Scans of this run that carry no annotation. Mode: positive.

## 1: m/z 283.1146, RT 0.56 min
- major (20-100%): 283.114
- minor (0-20%): 61.071 136.062 137.045 144.191 166.085 177.118 183.114 240.074 265.141

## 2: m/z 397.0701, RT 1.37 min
- major (20-100%): 192.033 210.044 236.023 254.033
- minor (0-20%): 56.965 228.054 327.101 397.071

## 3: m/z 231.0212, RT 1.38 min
- major (20-100%): 101.964 105.033 150.984 208.005 209.984 227.994
- minor (0-20%): 81.033 182.973 221.984 226.017

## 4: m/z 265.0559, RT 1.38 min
- major (20-100%): 120.081 198.050
- minor (0-20%): 216.061 242.040

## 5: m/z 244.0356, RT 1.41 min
- major (20-100%): 105.033 162.055
- minor (0-20%): 86.096 98.134 134.060 198.049 199.052 202.047 207.247 244.037

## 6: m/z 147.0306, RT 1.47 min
- major (20-100%): 124.015
- minor (0-20%): 97.007 122.019 123.964 130.029 142.026

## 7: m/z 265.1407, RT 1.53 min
- major (20-100%): 198.050 265.141
- minor (0-20%): 183.935 198.126 216.061 242.040

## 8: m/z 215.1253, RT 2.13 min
- major (20-100%): 157.026 215.125
- minor (0-20%): 53.003 70.065 84.960 158.927 176.938 204.932

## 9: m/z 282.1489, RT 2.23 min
- major (20-100%): 148.075 282.147
- minor (0-20%): 227.232

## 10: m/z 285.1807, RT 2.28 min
- major (20-100%): 285.183
- minor (0-20%): 90.867 100.076 101.060 109.101 112.076 181.017 199.028 262.988 269.812

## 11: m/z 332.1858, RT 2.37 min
- major (20-100%): 314.174 332.185
- minor (0-20%): 85.076 91.992 96.079 146.044 314.139

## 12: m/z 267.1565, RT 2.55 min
- major (20-100%): 267.156
- minor (0-20%): 57.943 81.070 84.081 199.028 201.049 209.077 257.035

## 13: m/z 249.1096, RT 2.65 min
- major (20-100%): 231.053 249.109
- minor (0-20%): 66.891 119.992 213.043

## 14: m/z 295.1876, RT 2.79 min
- major (20-100%): 295.188
- minor (0-20%): 124.872 163.075 237.110 238.066 277.087 277.145 278.174

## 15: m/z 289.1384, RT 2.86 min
- major (20-100%): 289.138
- minor (0-20%): 62.982 83.968 90.977 107.085 138.059 163.865 229.853 247.130 271.129

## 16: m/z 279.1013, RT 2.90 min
- major (20-100%): 147.044 251.106 279.098
- minor (0-20%): 107.049 119.049 131.049 233.096 249.091 251.081 252.109

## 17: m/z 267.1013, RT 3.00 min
- major (20-100%): 107.049 207.080 225.091 249.091 267.100
- minor (0-20%): 123.044 145.064 179.085 221.097 239.105

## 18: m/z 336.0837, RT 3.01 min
- major (20-100%): 336.084
- minor (0-20%): 55.055 67.024 79.975 82.974 86.097 137.046 218.153 219.930 236.164

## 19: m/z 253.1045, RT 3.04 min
- major (20-100%): 206.154 234.149 253.105
- minor (0-20%): 68.985 137.927 235.132

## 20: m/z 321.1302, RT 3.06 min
- major (20-100%): 303.133 321.131
- minor (0-20%): 65.945 78.894 97.855 243.113 261.124

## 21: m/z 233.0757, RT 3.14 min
- major (20-100%): 233.076
- minor (0-20%): 106.876 107.086 119.085 131.085 145.101 187.112 215.065 215.107 223.092

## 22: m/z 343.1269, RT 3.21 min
- major (20-100%): 281.126 325.115 343.122
- minor (0-20%): 123.042 137.968 177.054 196.771 299.137 319.951 326.117

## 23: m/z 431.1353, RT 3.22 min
- major (20-100%): 261.042
- minor (0-20%): 123.041 225.021 243.031 262.045 279.053 413.127 431.134

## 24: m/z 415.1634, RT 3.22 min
- major (20-100%): 227.059 245.069 263.080 415.163
- minor (0-20%): 246.073

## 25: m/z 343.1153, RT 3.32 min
- major (20-100%): 325.115 343.117
- minor (0-20%): 60.949 61.085 91.054 125.927 281.125 313.052

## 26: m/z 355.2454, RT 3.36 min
- major (20-100%): 355.246
- minor (0-20%): 51.073 84.080 201.991

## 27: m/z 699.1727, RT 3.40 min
- major (20-100%): 325.074 343.085 369.064 387.075
- minor (0-20%): 249.044 361.173 370.067 388.079

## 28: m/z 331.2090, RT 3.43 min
- major (20-100%): 295.096 331.211
- minor (0-20%): 72.070 131.048 144.931 249.091 253.086 267.102 296.100

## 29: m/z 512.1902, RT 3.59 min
- major (20-100%): 423.121 441.132 459.144
- minor (0-20%): 164.932 343.969 369.742 413.139 424.128 442.997 474.346

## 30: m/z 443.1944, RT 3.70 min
- major (20-100%): 241.074 259.085 277.096 443.194
- minor (0-20%): 160.097 260.088 278.099 302.197

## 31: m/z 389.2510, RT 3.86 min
- major (20-100%): 389.250
- minor (0-20%): 104.071 192.918 300.069 302.914

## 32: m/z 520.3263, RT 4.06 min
- major (20-100%): 520.325
- minor (0-20%): 55.055 57.992 92.886 214.040 225.000 234.113 384.254 402.262 403.309

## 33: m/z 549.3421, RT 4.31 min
- major (20-100%): 299.175 300.183 549.339
- minor (0-20%): 301.188 424.258 425.270

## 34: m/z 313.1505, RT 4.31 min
- major (20-100%): 94.971 121.101 181.083 183.063 271.152 276.203 281.127 299.134

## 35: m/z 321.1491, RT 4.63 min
- major (20-100%): 290.149 321.149
- minor (0-20%): 258.159 259.165 291.152

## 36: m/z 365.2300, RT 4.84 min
- major (20-100%): 365.229
- minor (0-20%): 98.012 331.304

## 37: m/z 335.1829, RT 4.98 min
- major (20-100%): 335.183
- minor (0-20%): 53.906 91.035 95.086 118.957

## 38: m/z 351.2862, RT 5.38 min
- major (20-100%): 351.287
- minor (0-20%): 50.985 118.113 123.042 162.922 245.943 293.134 325.980

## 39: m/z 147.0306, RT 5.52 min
- major (20-100%): 124.015
- minor (0-20%): 97.007 122.019 123.964 142.025

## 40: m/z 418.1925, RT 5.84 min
- major (20-100%): 299.189 377.166 395.178
- minor (0-20%): 56.965 170.963 188.974 295.194 317.199 359.155 396.182

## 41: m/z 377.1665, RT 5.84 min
- major (20-100%): 56.965 170.963 188.974 295.194 299.189 317.200 377.166
- minor (0-20%): 281.180 313.205 359.157

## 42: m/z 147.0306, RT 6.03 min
- major (20-100%): 124.015
- minor (0-20%): 122.019 123.964 142.025 147.031

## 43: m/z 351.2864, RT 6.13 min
- major (20-100%): 351.287
- minor (0-20%): 75.023 120.907 123.042 147.156 237.110 264.232 293.136

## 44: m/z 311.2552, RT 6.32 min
- major (20-100%): 123.042 237.109 311.255
- minor (0-20%): 81.070 137.057 179.067 181.083 193.084 253.103 253.141

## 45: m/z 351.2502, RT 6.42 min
- major (20-100%): 351.250
- minor (0-20%): 60.917 69.019 83.957 123.041 293.136

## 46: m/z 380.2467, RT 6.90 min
- major (20-100%): 321.209 339.220 357.232
- minor (0-20%): 119.129 146.162 158.898 176.072 237.107 340.227 358.235

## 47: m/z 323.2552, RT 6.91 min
- major (20-100%): 323.255
- minor (0-20%): 62.060 81.070 123.041 177.089 193.083 198.130 209.078 235.131 265.104

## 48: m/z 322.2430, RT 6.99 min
- major (20-100%): 322.243
- minor (0-20%): 123.041 177.054 193.083 209.079 235.131 265.105 276.346 290.978 294.940

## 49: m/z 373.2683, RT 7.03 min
- major (20-100%): 283.263 373.269
- minor (0-20%): 50.077 53.056 68.067 101.063 284.266

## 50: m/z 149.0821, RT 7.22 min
- major (20-100%): 93.070 107.085 121.028 149.082
- minor (0-20%): 67.935 81.070 96.885 121.101 126.972 146.974

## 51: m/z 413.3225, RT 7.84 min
- major (20-100%): 413.323
- minor (0-20%): 63.960 123.042 286.229 353.994

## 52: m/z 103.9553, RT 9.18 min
- major (20-100%): 62.929
- minor (0-20%): 58.066

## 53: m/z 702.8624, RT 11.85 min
- major (20-100%): 90.977 158.964 226.951
- minor (0-20%): 294.940 362.926

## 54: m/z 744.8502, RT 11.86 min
- major (20-100%): 64.978 200.952 336.926
- minor (0-20%): 91.864 91.869 226.952 412.265 618.128

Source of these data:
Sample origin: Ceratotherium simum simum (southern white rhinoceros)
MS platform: Q Exactive
Study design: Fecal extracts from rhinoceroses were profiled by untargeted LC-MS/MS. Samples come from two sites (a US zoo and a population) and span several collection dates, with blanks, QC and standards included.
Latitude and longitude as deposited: 32.88 N, 117.23 W
Sex: female
Extract: methanol-water (1:1)
Method: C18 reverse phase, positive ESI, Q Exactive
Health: healthy
Setting: zoo
Material: feces
Study: SD Zoo - Rhino fecal samples 2019
